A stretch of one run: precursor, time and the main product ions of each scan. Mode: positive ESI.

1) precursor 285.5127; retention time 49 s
{"ms2": {"97.1010": 1000,"121.1000": 784,"125.1283": 833,"131.1064": 733,"196.0471": 934,"199.9437": 867,"227.1948": 916,"239.1507": 784,"242.9685": 817,"283.0862": 750}}

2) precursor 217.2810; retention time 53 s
{"ms2": {"97.0265": 706,"126.9664": 647,"157.0860": 1000,"174.9878": 608}}

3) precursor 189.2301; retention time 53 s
{"ms2": {"105.9343": 386,"109.0113": 327,"115.9542": 436,"143.0785": 406,"145.1826": 178,"146.0589": 1000,"146.9763": 366,"163.9616": 346,"166.9865": 475,"172.9778": 248}}

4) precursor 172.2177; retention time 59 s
{"ms2": {"107.0593": 983,"131.9276": 600,"138.0594": 650,"151.0170": 1000,"151.9989": 383,"155.9734": 567}}

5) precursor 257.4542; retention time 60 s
{"ms2": {"98.9860": 645,"125.0503": 553,"185.1525": 526,"195.1232": 526,"196.9756": 1000,"214.1659": 750,"219.2116": 645,"239.1659": 684,"254.0507": 632,"254.9553": 526}}

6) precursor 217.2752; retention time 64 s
{"ms2": {"97.1245": 803,"100.9912": 821,"159.9690": 678,"174.9889": 1000,"177.9450": 785,"183.0202": 732,"201.0055": 732}}

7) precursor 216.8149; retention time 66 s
{"ms2": {"145.0675": 577,"183.9067": 1000,"196.9198": 904,"201.1098": 365,"202.9025": 365,"204.9138": 558,"214.1689": 846}}

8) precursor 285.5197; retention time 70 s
{"ms2": {"107.9793": 1000,"154.1302": 839,"216.1969": 804,"223.9079": 732,"230.0099": 964,"243.2318": 732,"247.2225": 732,"269.1889": 1000,"283.0924": 804,"283.1494": 786}}

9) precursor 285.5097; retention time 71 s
{"ms2": {"130.9673": 785,"146.0539": 1000,"163.0381": 821,"193.9943": 928,"208.8797": 803,"243.2318": 893,"245.0253": 982,"247.0630": 964,"247.2413": 857,"251.8989": 803}}

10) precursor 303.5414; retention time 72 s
{"ms2": {"123.0517": 741,"144.9599": 778,"147.9643": 667,"213.0783": 926,"221.8853": 907,"241.8376": 778,"255.0536": 1000,"263.0487": 704,"283.8997": 611,"285.2656": 648}}

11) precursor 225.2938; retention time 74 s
{"ms2": {"124.0491": 376,"128.9829": 309,"141.9623": 289,"174.0023": 322,"182.9604": 329,"183.9688": 309,"184.9696": 369,"186.9563": 1000,"191.1862": 342,"199.0108": 302}}

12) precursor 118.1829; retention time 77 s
{"ms2": {"101.0052": 1000}}

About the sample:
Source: Homo sapiens
MS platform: maXis
Sample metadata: method: electrospray ionization (positive), C18 reverse phase, maXis Impact; material: skin swab; extract: ethanol-water (1:1); clinical group: healthy
Data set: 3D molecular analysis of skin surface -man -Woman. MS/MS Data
